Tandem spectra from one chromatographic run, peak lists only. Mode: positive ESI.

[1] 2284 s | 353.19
vs [60-100%] at m/z 219.0536.
s [25-60%] at m/z 191.0587.
m [5-25%] at m/z 173.0482 220.0569.
w [0-5%] at m/z 237.0641 275.2001 307.1421.

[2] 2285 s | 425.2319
vs [60-100%] at m/z 105.0700 173.0958 201.1271 241.1585 243.1741 327.1429.
s [25-60%] at m/z 81.0704 91.0545 121.0648 131.0854 133.1009 145.1009 157.1009 159.1167 169.1007 171.1163 175.1115 183.1165 186.9224 187.1111 191.0585 223.1474 225.1631 227.1422 237.1632 257.1528 259.1684 287.1634.

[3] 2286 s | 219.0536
vs [60-100%] at m/z 191.0586.
s [25-60%] at m/z 147.0325 173.0481.
m [5-25%] at m/z 103.0069 129.0222 154.9413 165.0429 172.9520 173.1321 175.0812 209.0693 219.0536.
w [0-5%] at m/z 56.9655 84.9965 119.0855 136.9308 170.0409 192.0621.

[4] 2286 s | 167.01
vs [60-100%] at m/z 84.9601.
s [25-60%] at m/z 102.9705 146.0859.
m [5-25%] at m/z 96.0421 105.0386 110.0576 120.9808 125.9861.
w [0-5%] at m/z 73.0654 96.0335 97.0499 102.0221 111.0207 121.1011 124.0731 143.9965 147.0843.

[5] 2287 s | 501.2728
vs [60-100%] at m/z 367.1782.
s [25-60%] at m/z 227.0950 293.1418 311.1521.
m [5-25%] at m/z 209.0844 245.1056 247.0851 253.1104 275.1309 294.1454 349.1677 368.1815.
w [0-5%] at m/z 243.1736 312.1556.

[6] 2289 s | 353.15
vs [60-100%] at m/z 219.0534.
s [25-60%] at m/z 191.0586.
m [5-25%] at m/z 155.0851 173.0481 220.0567 237.0639 275.1998.
w [0-5%] at m/z 109.1012 149.0957 183.1164 239.1788 257.1892 307.1419.

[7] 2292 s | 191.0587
vs [60-100%] at m/z 108.9043 149.0231 149.9305.
s [25-60%] at m/z 110.0088 128.0191.
m [5-25%] at m/z 59.0499 105.9631 149.9525 150.0264.
w [0-5%] at m/z 73.0654 100.0246 101.0599 119.0492 145.1010 151.0351 173.0958 174.0547 191.0590.

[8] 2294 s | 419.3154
vs [60-100%] at m/z 119.0491 149.0231.
s [25-60%] at m/z 71.0861.
m [5-25%] at m/z 57.0706 85.1016 108.0446 150.0264 227.1427 269.1894.
w [0-5%] at m/z 90.0012 95.0858 120.0526 137.0594 199.1116 213.1269 241.1577.

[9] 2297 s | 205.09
vs [60-100%] at m/z 149.0230.
s [25-60%] at m/z 163.0273.
m [5-25%] at m/z 56.9655 57.0706 87.0444 100.9912 105.0386 119.0015 145.0168 150.0263 176.0825 177.0786.
w [0-5%] at m/z 121.0282 164.0306.

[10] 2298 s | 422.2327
vs [60-100%] at m/z 134.0598 162.0546 180.0651.
s [25-60%] at m/z 243.1738.
m [5-25%] at m/z 132.0443 150.0547 163.0580 173.0960 181.0685 241.1583 267.1735 269.1895 422.2332.
w [0-5%] at m/z 81.0703 135.0629 191.0585 193.0544 244.1775 285.1845 404.2217.

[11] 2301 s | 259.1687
vs [60-100%] at m/z 191.0587 219.0536.
s [25-60%] at m/z 173.0482.
m [5-25%] at m/z 147.0326 154.9414 172.9520 189.0907 198.2213 199.1114 209.0693 241.1582 259.1688.
w [0-5%] at m/z 129.0222 165.0432 237.0641.

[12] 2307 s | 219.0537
vs [60-100%] at m/z 191.0587.
s [25-60%] at m/z 147.0325 173.0482.
m [5-25%] at m/z 103.0069 129.0222 154.9413 165.0432 172.9519 175.0812 192.0620 209.0692 219.0536.
w [0-5%] at m/z 56.9655 84.9965 136.9309 173.1322.

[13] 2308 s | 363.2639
vs [60-100%] at m/z 123.0553.
s [25-60%] at m/z 363.2629.
m [5-25%] at m/z 241.1581 251.0463 269.1895.
w [0-5%] at m/z 69.0705 81.0704 95.0859 124.0587 149.0229 191.0584.

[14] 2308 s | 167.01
vs [60-100%] at m/z 84.9601.
s [25-60%] at m/z 102.9705 146.0860.
m [5-25%] at m/z 97.0500 105.0386 110.0576 120.9808 125.9862.
w [0-5%] at m/z 73.0653 96.0335 96.0421 102.0221 124.0731 147.0843.

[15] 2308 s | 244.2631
vs [60-100%] at m/z 203.0588 203.0758.
s [25-60%] at m/z 84.9601 175.0639 175.0811 221.0692 244.2630.
m [5-25%] at m/z 102.9705 157.0533 173.0958 174.0990 179.9904 193.0743 204.0628 204.0780 226.1797 227.1425.
w [0-5%] at m/z 62.0607 131.0378 149.0482 154.0747 163.0273 168.0028 176.0826 191.0588.

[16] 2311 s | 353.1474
vs [60-100%] at m/z 219.0534.
s [25-60%] at m/z 191.0586.
m [5-25%] at m/z 173.0481 220.0568 237.0639.
w [0-5%] at m/z 257.1530 307.1419.

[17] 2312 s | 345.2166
vs [60-100%] at m/z 285.1841.
m [5-25%] at m/z 225.1268 267.1737 286.1875.
w [0-5%] at m/z 191.0587 199.1112.

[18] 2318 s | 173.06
vs [60-100%] at m/z 105.0386 154.0746.
m [5-25%] at m/z 67.0548 96.0334 109.1012 114.0438 118.0462 129.0097 132.0616 140.0591 141.0668.
w [0-5%] at m/z 91.0231 95.0858 120.0046 130.1588 132.0034 147.0325 163.0273.

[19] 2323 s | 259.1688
vs [60-100%] at m/z 191.0587 219.0535.
s [25-60%] at m/z 173.0482.
m [5-25%] at m/z 147.0326 154.9413 172.9520 189.0907 209.0692 241.1582 259.1689.
w [0-5%] at m/z 129.0222 165.0432 199.1114 237.0640.

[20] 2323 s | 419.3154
vs [60-100%] at m/z 149.0231.
s [25-60%] at m/z 71.0861 90.0012.
m [5-25%] at m/z 57.0706 70.0293 85.1016 108.0446 116.0165 119.0491 134.0268 150.0265 269.1896.
w [0-5%] at m/z 81.0704 95.0858 191.0587 227.1426 241.1580 243.1738 267.1741.

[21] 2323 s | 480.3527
vs [60-100%] at m/z 318.2993.
s [25-60%] at m/z 60.0451 282.2785 300.2889.
m [5-25%] at m/z 85.0288 102.0552 206.1017 224.1124 301.2919 319.3027.
w [0-5%] at m/z 61.0291 81.0704 95.0858 97.0287 191.0589 285.1841 360.3095.

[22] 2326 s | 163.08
vs [60-100%] at m/z 100.0247 105.0337.
s [25-60%] at m/z 82.0143.
m [5-25%] at m/z 57.0706 73.0290 89.0601 106.0370 123.0403.
w [0-5%] at m/z 83.0860 107.0705 118.0350 145.0646.

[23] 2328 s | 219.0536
vs [60-100%] at m/z 191.0586.
s [25-60%] at m/z 147.0325 173.0481.
m [5-25%] at m/z 103.0068 129.0221 154.9413 165.0431 175.0811 192.0619 209.0691 219.0535.
w [0-5%] at m/z 56.9655 84.9964 172.9520.

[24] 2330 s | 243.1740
vs [60-100%] at m/z 173.0958 203.0759 243.1738.
s [25-60%] at m/z 175.0639 203.0589.
m [5-25%] at m/z 84.9601 102.9705 161.0118 174.0991 175.0811 183.1164 187.1113 193.0744 197.1322 221.0692 225.1269.
w [0-5%] at m/z 95.0858 154.0747 157.0535 172.0834 179.9903 225.1632.

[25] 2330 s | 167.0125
vs [60-100%] at m/z 84.9601.
s [25-60%] at m/z 102.9705.
m [5-25%] at m/z 105.0387 110.0576 120.9808 125.9862 146.0860.
w [0-5%] at m/z 73.0654 96.0335 96.0422 97.0500 102.0221 107.0857 111.0207 124.0731 143.9966 149.0231.

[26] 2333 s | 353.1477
vs [60-100%] at m/z 219.0536.
s [25-60%] at m/z 191.0587.
m [5-25%] at m/z 173.0482 220.0569.
w [0-5%] at m/z 237.0640 307.1417.

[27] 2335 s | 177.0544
vs [60-100%] at m/z 149.0231.
s [25-60%] at m/z 73.0654.
m [5-25%] at m/z 89.0601 135.1014 150.0264.
w [0-5%] at m/z 59.0499 107.0351 117.0911 156.0711.

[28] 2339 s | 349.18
vs [60-100%] at m/z 107.0163 243.1737.
m [5-25%] at m/z 62.9906 173.0957 244.1771 291.1169.
w [0-5%] at m/z 84.0812 102.0916 267.1736.

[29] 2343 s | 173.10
vs [60-100%] at m/z 154.0746.
s [25-60%] at m/z 105.0386.
m [5-25%] at m/z 67.0548 96.0334 109.1013 114.0438 118.0462 129.0098 132.0034 132.0616 140.0590.
w [0-5%] at m/z 87.0282 91.0232 95.0858 109.0648 120.0046 120.0255 129.0306 131.0853 133.0514 137.0594 141.0668 145.1009 147.0325 150.0138 155.1063.

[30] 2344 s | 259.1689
vs [60-100%] at m/z 191.0587 219.0536.
s [25-60%] at m/z 173.0483.
m [5-25%] at m/z 147.0326 154.9415 172.9521 189.0908 199.1115 209.0694 241.1583 259.1689.
w [0-5%] at m/z 129.0223 165.0432 237.0642.

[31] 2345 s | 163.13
vs [60-100%] at m/z 105.0336.
s [25-60%] at m/z 100.0246.
m [5-25%] at m/z 82.0142 89.0601 106.0370.
w [0-5%] at m/z 57.0706 123.0402.

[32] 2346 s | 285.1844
vs [60-100%] at m/z 285.1844.
s [25-60%] at m/z 267.1740.
m [5-25%] at m/z 98.9845 154.0566 160.9763 175.0639 191.0588 197.0959 199.1115 203.0588 213.1271 215.1064 216.1089 221.0693 225.1268 229.1220 239.1426 241.1585 243.1377 243.1741 254.1662 257.1896.
w [0-5%] at m/z 63.0003 95.0859 173.0483 211.1117 267.1376 268.1772.

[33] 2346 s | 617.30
vs [60-100%] at m/z 167.0013 185.0118 337.1466 355.1567.
s [25-60%] at m/z 283.0847 447.1841 465.1941.
m [5-25%] at m/z 95.0859 148.8664 148.9909 191.0589 209.0442 237.1634 243.1740 263.1788 285.1836 291.7798 301.0945 311.1316 338.1499 356.1612 373.1688 403.1931 429.1732 455.9087 466.1992 483.2044 501.2177.

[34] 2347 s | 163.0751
vs [60-100%] at m/z 105.0337.
s [25-60%] at m/z 163.0750.
m [5-25%] at m/z 82.0143 89.0601 100.0246 106.0370.
w [0-5%] at m/z 57.0706 123.0403.

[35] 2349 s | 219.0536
vs [60-100%] at m/z 191.0586.
s [25-60%] at m/z 147.0325 173.0481.
m [5-25%] at m/z 103.0068 129.0222 154.9413 165.0431 172.9519 175.0811 209.0692 219.0535.
w [0-5%] at m/z 56.9655 84.9965 89.0601 105.0336 170.0406 192.0620.

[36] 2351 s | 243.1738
vs [60-100%] at m/z 173.0958 243.1738.
m [5-25%] at m/z 174.0991 175.0639 187.1114 203.0588 203.0759.
w [0-5%] at m/z 84.9601 175.0811 221.0692.

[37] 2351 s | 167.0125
vs [60-100%] at m/z 84.9602.
s [25-60%] at m/z 102.9706.
m [5-25%] at m/z 102.0222 105.0387 110.0577 120.9809 125.9863 146.0861.
w [0-5%] at m/z 73.0654 84.0119 93.9844 96.0422 97.0500 107.0858 111.0208 121.1012 124.0731 124.0871 143.9967 149.0959.

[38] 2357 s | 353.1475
vs [60-100%] at m/z 219.0537.
s [25-60%] at m/z 191.0588.
m [5-25%] at m/z 173.0483 220.0570 270.1928 283.2052.
w [0-5%] at m/z 237.0642 307.1420.

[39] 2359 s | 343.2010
vs [60-100%] at m/z 325.1899.
s [25-60%] at m/z 282.1846.
m [5-25%] at m/z 163.0750 191.0586 209.0248 283.1879 326.1934 327.0769.
w [0-5%] at m/z 81.0704 95.0858 101.0236 105.0337 240.2316 280.1691 283.1688 291.1172.

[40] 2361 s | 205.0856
vs [60-100%] at m/z 149.0231.
s [25-60%] at m/z 163.0275.
m [5-25%] at m/z 56.9655 57.0706 87.0445 100.9913 119.0016 145.0170 150.0265 177.0789.
w [0-5%] at m/z 164.0306 176.0822.

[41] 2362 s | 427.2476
vs [60-100%] at m/z 159.1165 171.1165 183.1166 197.1321 209.1321 211.1476 223.1476 225.1633 243.1739 281.1893.
s [25-60%] at m/z 81.0340 81.0704 91.0546 95.0859 121.1011 145.1009 157.1010 169.1009 173.1322 185.1321 195.1165 227.1426 227.1789 241.1582 251.1789 263.1789 265.1944 299.1997.

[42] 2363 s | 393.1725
vs [60-100%] at m/z 243.1738.
s [25-60%] at m/z 173.0958.
m [5-25%] at m/z 132.9952 151.0056 244.1771.
w [0-5%] at m/z 62.9906 90.9852 105.0006 149.0231 150.0264 174.0991 268.1815.

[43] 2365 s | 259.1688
vs [60-100%] at m/z 191.0586 219.0535.
s [25-60%] at m/z 173.0482.
m [5-25%] at m/z 147.0325 154.9413 172.9519 189.0906 199.1113 209.0692 241.1581 259.1687.
w [0-5%] at m/z 129.0221 165.0431 214.0746 237.0640 242.1615.

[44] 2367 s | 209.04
vs [60-100%] at m/z 84.9601.
s [25-60%] at m/z 125.9862.
m [5-25%] at m/z 102.9705 143.9966.
w [0-5%] at m/z 120.9809 195.0285.

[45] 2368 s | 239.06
vs [60-100%] at m/z 105.0336 163.0749.
s [25-60%] at m/z 59.0498.
m [5-25%] at m/z 164.0784 191.0586.
w [0-5%] at m/z 91.0546 95.0858 106.0370 169.1007.

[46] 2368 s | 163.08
vs [60-100%] at m/z 105.0337.
s [25-60%] at m/z 82.0142 100.0246.
m [5-25%] at m/z 57.0706 89.0601 106.0370 123.0402.
w [0-5%] at m/z 73.0290 83.0860 107.0704 118.0349 145.0645.

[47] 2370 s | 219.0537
vs [60-100%] at m/z 191.0586.
s [25-60%] at m/z 147.0325 173.0482.
m [5-25%] at m/z 103.0069 129.0221 154.9414 165.0431 172.9519 175.0810 209.0692 219.0536.
w [0-5%] at m/z 56.9655 89.0600 119.0854 145.1009 173.1320 192.0620.

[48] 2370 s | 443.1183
vs [60-100%] at m/z 157.0833 399.1284.
s [25-60%] at m/z 400.1308.
m [5-25%] at m/z 301.0549 327.0712 371.0964 443.1184.
w [0-5%] at m/z 95.0859 109.1014 158.0865 159.1167 171.1171 183.1165 185.1322 187.1477 209.1322 225.1634 227.1428 241.1583 243.1740 269.0439 299.0216 355.1028 425.1092.

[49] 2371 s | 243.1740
vs [60-100%] at m/z 173.0958 243.1738.
m [5-25%] at m/z 174.0991 175.0812 187.1114 203.0588 203.0759.
w [0-5%] at m/z 175.0640.

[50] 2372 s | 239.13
vs [60-100%] at m/z 105.0337 163.0750.
s [25-60%] at m/z 59.0499.
m [5-25%] at m/z 106.0370 164.0784.
w [0-5%] at m/z 91.0546 191.0587.

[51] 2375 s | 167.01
vs [60-100%] at m/z 84.9602.
s [25-60%] at m/z 102.9705.
m [5-25%] at m/z 102.0222 105.0387 110.0577 120.9809 125.9862 146.0861.
w [0-5%] at m/z 84.0118 93.9845 96.0422 97.0500 102.9897 107.0858 111.0208 121.1012 124.0870 143.9966 149.0232 149.0959.

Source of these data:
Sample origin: Aspergillus wentii
MS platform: Q Exactive
Data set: FAC-MS A terreus
Tags: FAC-MS
MassIVE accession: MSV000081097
